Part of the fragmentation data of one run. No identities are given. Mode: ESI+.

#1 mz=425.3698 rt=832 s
55.0320: 11.7
95.0891: 11.5
105.0677: 11.8
109.1002: 20.0
115.9662: 10.8
137.1380: 10.4
145.1029: 10.1
149.1381: 10.3
155.0991: 10.1
156.9788: 10.8
161.1301: 15.2
165.0931: 59.0
165.1695: 9.8
165.8165: 11.8
166.0954: 15.1
174.9956: 10.1
179.1797: 10.1
186.9883: 11.7
189.0154: 10.8
189.1325: 17.1
189.1683: 12.3
191.1086: 16.9
203.1105: 37.9
205.1248: 14.1
215.1810: 11.1
217.1273: 15.8
220.1399: 9.8
425.3702: 100.0

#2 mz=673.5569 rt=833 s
123.0827: 7.9
125.0997: 6.7
133.1094: 8.2
135.0815: 6.6
147.1229: 7.4
149.1358: 7.7
163.1483: 7.3
189.1674: 8.1
199.1579: 8.5
213.1743: 6.4
215.1836: 9.7
227.1475: 17.9
245.1589: 21.2
247.2469: 7.5
251.1973: 6.5
265.2555: 8.7
296.2607: 7.4
309.2647: 61.0
310.2711: 15.7
311.2738: 10.4
319.2489: 20.9
337.2601: 48.0
338.2643: 15.0
339.2634: 6.8
355.2707: 100.0
356.2726: 33.7
357.2852: 18.5
373.2810: 15.5

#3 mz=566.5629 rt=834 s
109.1097: 3.8
110.8985: 3.9
119.0910: 5.7
136.1233: 4.4
148.1510: 3.9
165.9705: 4.4
208.2109: 9.2
209.2052: 4.1
211.2175: 4.7
213.1829: 4.4
230.8950: 4.1
236.2406: 10.8
238.2593: 5.4
252.2714: 12.2
254.2567: 5.1
264.2737: 100.0
264.9173: 4.6
265.2778: 23.0
266.2791: 3.9
282.2825: 11.2
283.2874: 7.0
292.3196: 4.3
306.3076: 4.3
310.3127: 5.5
427.3280: 7.7
530.5472: 5.9
548.5549: 6.5
549.5574: 6.1

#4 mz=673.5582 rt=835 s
131.0838: 12.3
135.1208: 16.4
137.1353: 12.2
145.1035: 27.2
161.1370: 20.5
163.1516: 21.4
175.1485: 12.0
177.1701: 25.8
193.1225: 13.0
195.1545: 10.9
215.1867: 23.3
219.1817: 14.3
229.1635: 12.0
241.1621: 11.7
245.1621: 16.2
246.1611: 12.3
255.1794: 17.9
265.2646: 11.6
300.2698: 14.3
309.2613: 64.3
310.2736: 15.6
310.3226: 19.4
319.2436: 18.7
337.2585: 22.4
338.2686: 14.0
355.2732: 100.0
356.2747: 28.7
357.2894: 28.1

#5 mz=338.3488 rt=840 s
97.1206: 8.9
98.9648: 10.6
107.0758: 7.1
111.1179: 7.6
149.1403: 9.2
156.1427: 11.8
163.0762: 7.3
163.1521: 7.4
177.1692: 11.2
189.8091: 9.7
193.2007: 8.8
196.8650: 8.6
201.9681: 7.4
211.1205: 9.5
213.1384: 7.4
219.0114: 9.7
243.1812: 7.0
244.0646: 7.4
247.2486: 7.4
273.2206: 8.2
284.2921: 8.2
293.1866: 8.0
297.1428: 7.1
303.1451: 8.6
311.2206: 11.2
319.1678: 9.7
330.9980: 8.9
338.3494: 100.0

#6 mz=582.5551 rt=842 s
95.0939: 2.3
115.0770: 2.0
135.1158: 3.1
143.0678: 2.0
148.9060: 2.0
150.1067: 2.2
213.2108: 2.2
252.2725: 11.1
253.2777: 4.6
262.3178: 2.2
264.2734: 100.0
265.2764: 23.9
265.3161: 3.7
266.2845: 3.5
282.2831: 15.6
283.2856: 6.1
299.1431: 4.1
323.6756: 2.1
516.5164: 3.1
517.5275: 3.7
528.5177: 3.1
529.5203: 2.2
546.5296: 5.2
547.5283: 2.4
564.5447: 7.6
565.5483: 5.6
579.3646: 2.2
580.3712: 3.5

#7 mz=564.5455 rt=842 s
95.0920: 12.6
97.1006: 11.9
131.0830: 10.6
135.1199: 10.7
139.1435: 10.2
145.0887: 9.6
147.0803: 11.6
167.1214: 12.1
175.1508: 12.3
176.0965: 13.0
197.0545: 10.6
197.1410: 10.4
215.9946: 10.2
226.2298: 11.3
236.2388: 16.7
236.2709: 10.1
252.2731: 12.5
254.2549: 10.1
264.1205: 11.3
264.1981: 10.1
264.2726: 100.0
265.2775: 26.4
282.1002: 10.7
282.2846: 32.4
290.1563: 11.1
372.1844: 11.9
449.7580: 9.9
549.5762: 12.6

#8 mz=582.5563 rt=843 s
63.0200: 2.6
148.1164: 2.8
244.9658: 2.7
252.1474: 3.6
252.2730: 15.6
253.2813: 4.8
254.2789: 2.7
264.2737: 100.0
265.2775: 20.6
266.2791: 4.3
282.2844: 5.5
298.2985: 3.2
299.1419: 4.6
306.2017: 2.6
488.8192: 2.6
516.5244: 7.9
517.5266: 3.6
528.5268: 6.5
529.5176: 3.6
546.5161: 4.9
546.5570: 3.3
547.5607: 2.8
564.5390: 7.0
565.5557: 3.6
568.4407: 2.6
579.3609: 2.9
580.3695: 3.3
580.4496: 2.6

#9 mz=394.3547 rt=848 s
106.0674: 0.6
134.0992: 20.4
135.1022: 2.0
322.2594: 4.4
323.2664: 5.0
323.3116: 0.6
324.2690: 1.1
394.3550: 100.0

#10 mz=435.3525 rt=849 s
113.0019: 8.9
125.0301: 4.9
137.0248: 4.6
139.0751: 8.1
139.1152: 4.7
147.0126: 4.5
149.0269: 7.1
149.8629: 5.8
169.0333: 6.0
174.9980: 4.5
178.1093: 6.1
213.9134: 5.2
221.0926: 6.0
252.2868: 5.4
285.1092: 5.0
288.3269: 4.7
309.2312: 4.6
313.0214: 5.9
319.2686: 11.3
332.3076: 4.6
335.1255: 6.7
364.8878: 6.8
370.1313: 6.4
371.3216: 5.4
387.3369: 5.7
398.2492: 5.2
418.3750: 4.6
435.3499: 100.0

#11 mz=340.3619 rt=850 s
53.8948: 7.1
107.0899: 7.0
130.1251: 7.5
143.0818: 7.8
150.1040: 9.1
152.0880: 7.5
158.1557: 7.9
161.1319: 8.1
167.1442: 7.8
178.0668: 8.3
188.8595: 7.1
189.0043: 7.1
190.1702: 8.6
233.1916: 8.9
257.2617: 7.8
270.2806: 13.0
272.1433: 8.7
274.2230: 7.7
284.3042: 7.1
292.2283: 7.0
295.1545: 7.0
298.3117: 7.1
299.3017: 13.6
302.1346: 7.0
322.1213: 8.5
338.2220: 8.1
338.3456: 16.5
340.3651: 100.0

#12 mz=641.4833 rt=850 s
192.0663: 7.2
195.1197: 6.7
216.1871: 6.8
221.1221: 11.6
235.1320: 6.7
238.1564: 6.2
243.1673: 7.4
261.1470: 11.2
262.2571: 14.7
265.1290: 7.7
280.2665: 6.5
291.1522: 6.2
331.2214: 8.1
347.2230: 9.5
389.3150: 6.5
437.6943: 7.6
439.5010: 7.5
448.8262: 8.3
477.1068: 8.8
500.3915: 6.3
525.4788: 6.9
533.9332: 6.7
580.1195: 6.9
595.5024: 6.4
639.4294: 9.3
639.4738: 31.3
639.6322: 7.1
641.4858: 100.0

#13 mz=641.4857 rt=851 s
94.8924: 4.8
133.1070: 5.2
163.0732: 4.6
166.1001: 5.2
173.0106: 5.8
255.0350: 5.9
259.1977: 4.6
262.2618: 8.1
275.1325: 4.6
279.1730: 4.7
289.2156: 5.2
315.2024: 5.2
319.8318: 5.0
321.2767: 4.8
329.2206: 6.1
359.2600: 6.8
371.2785: 6.6
372.1114: 5.0
413.3086: 4.8
416.2233: 4.6
442.4150: 5.4
486.3213: 5.9
542.5991: 5.4
561.4476: 7.0
604.1685: 6.5
616.0798: 4.9
639.4736: 21.1
641.4877: 100.0

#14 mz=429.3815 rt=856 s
109.1036: 9.4
131.0909: 9.0
137.0956: 9.4
145.1139: 7.1
149.1005: 14.1
163.1127: 26.4
165.0930: 100.0
166.0981: 7.6
172.0995: 11.8
175.1139: 14.5
177.0942: 23.3
187.1181: 10.8
188.1205: 8.8
189.1263: 7.8
191.1091: 28.4
201.1298: 13.5
203.1051: 8.1
205.1288: 13.0
215.1437: 7.6
219.1398: 16.2
220.1359: 8.5
233.1537: 9.2
247.1776: 14.7
248.1870: 9.7
303.2434: 7.7
401.3570: 11.3
427.3427: 7.2
429.3802: 19.7

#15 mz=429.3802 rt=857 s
95.0881: 9.2
135.0844: 8.2
145.1043: 10.1
149.0988: 15.2
151.0824: 16.3
159.0922: 6.5
161.1018: 10.5
163.1129: 23.4
165.0935: 100.0
166.0995: 9.7
173.1021: 9.3
175.1128: 10.9
177.0938: 36.4
177.1328: 8.0
179.1124: 7.5
191.1101: 30.0
192.1103: 8.5
203.1140: 10.3
205.1288: 13.7
218.1353: 7.0
233.1557: 10.0
248.1786: 8.3
261.1967: 11.6
383.3689: 8.2
398.6504: 6.9
427.3093: 7.3
427.3166: 7.5
429.3756: 13.5

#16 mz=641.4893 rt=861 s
131.0852: 7.7
145.9878: 8.3
163.0782: 11.5
177.1107: 9.7
191.0925: 7.8
252.2681: 9.4
265.2620: 9.5
294.2459: 8.6
297.1731: 8.9
321.2504: 7.7
325.2006: 8.4
331.2108: 9.4
333.2325: 7.8
338.3758: 8.0
340.3349: 7.8
346.2150: 9.4
349.2299: 12.5
357.0555: 8.6
397.2346: 7.7
404.3339: 8.1
440.3644: 7.7
474.8477: 8.1
509.3110: 7.7
573.4080: 8.3
597.0609: 9.5
639.4335: 13.6
639.4890: 11.2
641.4880: 100.0

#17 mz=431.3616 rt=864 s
119.0869: 7.8
137.0602: 10.4
137.0978: 6.1
139.0766: 8.0
149.0968: 16.3
151.0772: 8.4
159.1227: 6.5
163.1145: 10.4
165.0947: 100.0
166.0969: 15.1
167.0745: 23.3
175.1171: 8.6
177.0939: 15.1
177.1339: 6.1
178.0971: 6.6
179.1093: 9.5
189.0962: 10.1
191.1128: 25.9
193.1201: 8.1
205.1261: 21.1
207.1029: 9.8
215.1428: 7.3
219.1378: 10.7
233.1566: 9.8
331.2697: 6.0
401.3728: 6.8
429.3786: 12.6
431.3582: 6.8

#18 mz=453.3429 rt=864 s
101.0761: 4.5
113.0034: 4.2
121.1034: 4.6
125.1373: 5.3
153.0240: 3.8
172.1413: 3.6
173.1261: 3.8
178.9758: 3.7
181.0828: 4.9
186.9556: 4.0
187.0394: 100.0
188.0493: 7.8
189.0433: 5.0
205.0570: 4.2
227.1611: 6.0
283.1970: 4.2
313.1773: 5.3
359.2573: 4.2
361.3249: 4.0
369.3911: 4.2
377.2954: 4.3
390.1641: 4.4
413.2734: 4.0
415.2882: 3.9
432.0254: 4.2
438.4615: 4.9
451.2948: 3.7
453.3445: 15.0

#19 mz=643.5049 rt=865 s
109.1004: 9.2
145.0716: 13.4
152.0813: 7.2
171.0531: 8.1
187.1459: 6.4
203.1934: 8.1
205.1375: 6.3
239.0938: 7.4
261.2378: 6.4
262.1542: 6.6
267.1763: 6.8
269.0152: 6.4
294.2275: 7.6
297.2939: 6.8
312.2563: 6.7
349.2406: 6.3
351.2472: 6.3
357.3008: 7.4
365.2007: 7.3
373.3213: 7.2
383.2960: 8.0
533.4117: 6.8
557.6124: 7.2
609.4880: 6.7
640.8065: 7.3
641.4888: 36.5
641.6118: 6.7
643.5035: 100.0

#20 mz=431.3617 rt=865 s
119.0895: 8.2
136.0876: 8.0
137.0968: 14.2
140.0788: 7.1
149.0968: 8.7
151.0787: 9.5
157.1052: 14.4
159.0835: 7.4
159.1161: 9.3
163.1154: 17.8
165.0935: 100.0
166.0972: 15.7
167.0732: 27.9
177.0949: 21.3
177.1285: 8.7
179.1073: 8.4
187.1159: 10.4
191.1086: 15.1
192.1110: 8.2
193.1286: 6.9
201.1272: 8.4
203.1123: 10.2
205.1264: 17.8
206.1308: 8.2
207.1095: 13.0
219.1392: 15.8
332.2657: 6.6
429.3771: 15.0

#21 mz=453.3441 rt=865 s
110.1126: 5.1
155.0768: 5.3
165.1006: 4.4
172.1391: 4.5
184.2072: 5.8
186.8008: 5.0
187.0410: 100.0
188.0433: 13.3
205.0472: 4.7
222.0375: 6.3
239.0331: 4.4
243.0662: 4.6
243.1406: 4.4
272.0659: 5.3
301.2522: 4.7
303.7760: 6.5
317.1794: 5.4
325.0836: 7.7
325.1625: 4.5
332.7369: 5.3
333.1178: 5.3
400.3404: 4.4
413.2778: 4.9
419.2191: 6.6
437.4677: 4.4
450.4173: 4.9
451.2179: 5.6
453.3459: 18.2

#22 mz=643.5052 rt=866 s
105.0738: 6.8
133.1121: 6.5
135.0825: 8.4
145.0587: 13.1
163.0788: 8.0
213.9348: 6.5
218.9913: 8.0
237.2273: 11.6
251.2472: 6.3
261.1545: 8.3
265.1530: 6.7
273.8820: 7.7
291.2316: 6.8
293.2432: 9.1
294.2460: 9.5
297.2736: 6.9
319.2645: 7.4
325.9803: 9.4
333.2448: 8.8
335.2581: 7.5
346.9949: 6.3
381.2793: 6.5
383.2886: 8.0
389.2423: 6.4
523.4646: 7.2
564.8508: 7.7
641.4916: 27.8
643.5066: 100.0

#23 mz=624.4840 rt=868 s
101.9956: 17.3
109.9438: 14.4
135.0802: 15.7
149.1056: 15.1
157.1383: 18.8
161.0949: 15.1
187.1108: 14.2
232.1528: 14.4
245.1546: 14.4
248.1406: 19.1
249.1658: 14.6
249.9163: 13.7
251.1654: 14.2
261.1437: 33.0
262.1579: 19.3
275.1659: 18.2
303.1978: 17.1
330.2207: 83.8
332.2359: 34.6
413.9753: 13.7
465.9429: 15.5
484.7946: 17.1
540.0231: 14.9
611.4189: 14.0
621.4225: 16.2
621.4709: 19.1
622.0378: 27.9
624.4781: 100.0

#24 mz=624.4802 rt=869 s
86.9121: 18.8
133.0660: 19.7
156.0260: 26.2
165.0875: 32.3
165.1616: 24.1
166.0927: 18.8
180.1191: 20.3
189.1278: 23.8
209.1151: 20.9
215.1949: 18.8
245.1564: 18.5
262.1604: 31.5
269.9372: 22.1
273.1418: 23.2
301.1778: 19.7
330.2210: 100.0
331.2217: 19.4
331.2694: 19.1
332.2586: 24.1
374.0279: 20.0
387.2480: 19.1
394.2184: 18.8
415.2900: 25.0
479.7255: 19.1
621.4599: 20.3
622.0386: 68.8
622.4465: 33.5
624.4794: 96.8

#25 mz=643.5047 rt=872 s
127.0791: 3.6
137.1336: 4.0
145.1055: 3.8
149.1317: 3.4
176.1176: 4.1
195.1423: 4.9
229.1934: 3.6
236.0357: 3.8
237.1487: 3.6
262.2116: 3.3
277.2271: 3.5
333.2365: 3.3
347.2352: 8.6
349.2338: 5.7
351.3024: 3.6
358.2701: 3.7
373.2821: 4.2
419.2585: 3.6
430.8024: 3.4
461.9510: 3.6
521.1326: 3.7
567.4552: 4.3
627.4605: 3.5
640.4050: 3.8
641.3085: 3.9
641.3840: 4.0
641.4869: 17.1
643.5039: 100.0

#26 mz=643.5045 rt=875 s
119.0904: 3.8
120.0794: 3.8
153.1319: 4.3
155.1086: 3.5
194.0054: 3.4
233.2405: 4.1
262.1680: 4.1
282.2773: 3.7
284.1003: 3.4
292.2832: 3.4
347.2234: 7.4
347.2321: 11.1
350.2451: 6.0
357.2700: 3.8
357.2963: 3.9
359.2566: 4.3
361.2373: 3.4
373.2759: 3.6
382.3307: 3.6
408.7550: 5.1
449.0965: 3.5
461.1694: 4.1
462.3569: 3.6
567.4268: 3.5
582.8479: 4.6
599.9452: 4.3
641.4924: 11.2
643.5056: 100.0

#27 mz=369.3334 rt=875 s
133.1094: 9.7
149.1002: 8.9
155.1383: 5.5
165.1333: 7.6
167.0418: 5.9
172.1333: 6.8
173.1807: 5.7
174.1127: 13.2
180.1021: 5.7
183.1893: 8.9
184.1662: 5.9
184.9980: 6.0
185.0926: 5.4
186.1136: 12.2
187.1272: 57.3
188.1285: 20.1
200.1334: 9.2
213.1390: 12.9
215.1279: 5.9
228.9527: 5.5
323.2074: 8.1
325.2210: 9.1
327.2271: 12.3
328.2478: 13.2
328.3486: 5.7
354.3019: 7.6
367.3034: 5.7
369.3316: 100.0

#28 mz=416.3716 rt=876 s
90.0606: 3.3
93.0658: 3.5
107.0508: 6.4
111.1115: 3.4
122.0773: 6.8
123.0816: 6.3
123.1107: 4.5
135.0869: 3.8
137.0626: 4.4
142.0141: 3.3
145.1031: 3.3
145.1198: 5.2
149.0978: 4.2
150.0670: 34.7
151.0779: 100.0
152.0844: 23.6
153.0606: 3.5
153.0812: 3.5
163.1162: 4.2
164.0856: 3.6
177.0912: 7.4
178.0951: 3.6
184.0934: 3.7
191.1106: 28.4
210.0214: 3.4
341.1990: 3.4
414.3786: 3.8
416.3724: 30.0

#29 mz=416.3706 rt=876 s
105.0814: 3.9
107.0507: 3.1
121.0678: 5.3
122.0754: 4.0
123.0815: 8.0
135.0826: 10.0
138.0681: 5.0
148.0564: 4.0
149.1009: 5.0
149.9700: 3.5
150.0696: 32.0
151.0763: 100.0
152.0818: 21.6
153.0609: 3.6
153.0860: 7.1
162.9129: 3.7
164.0819: 11.2
165.0894: 4.8
176.0818: 3.7
177.0915: 12.5
177.1278: 3.2
191.1093: 33.1
193.1129: 3.1
205.1218: 3.1
213.0480: 3.2
250.0625: 3.4
346.2084: 3.2
416.3693: 18.5

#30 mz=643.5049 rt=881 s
131.0943: 5.1
137.1366: 4.7
152.0710: 5.3
159.1172: 6.4
163.1493: 5.4
165.0974: 5.3
171.0266: 5.7
207.1303: 4.3
231.1806: 4.1
234.1550: 3.8
258.0979: 4.8
276.1621: 6.0
292.2116: 5.7
296.8990: 4.9
308.8540: 4.6
333.2434: 5.8
350.2336: 4.3
351.2496: 5.1
357.2809: 4.5
365.2831: 4.1
437.3163: 5.6
469.6856: 4.8
523.4398: 4.3
578.5076: 4.6
625.9918: 4.5
641.4230: 4.4
641.4907: 11.0
643.5024: 100.0

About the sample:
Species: Homo sapiens
Acquired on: maXis
Study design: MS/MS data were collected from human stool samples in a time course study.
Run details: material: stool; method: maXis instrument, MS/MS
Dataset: Human Stool Study from Human Stool
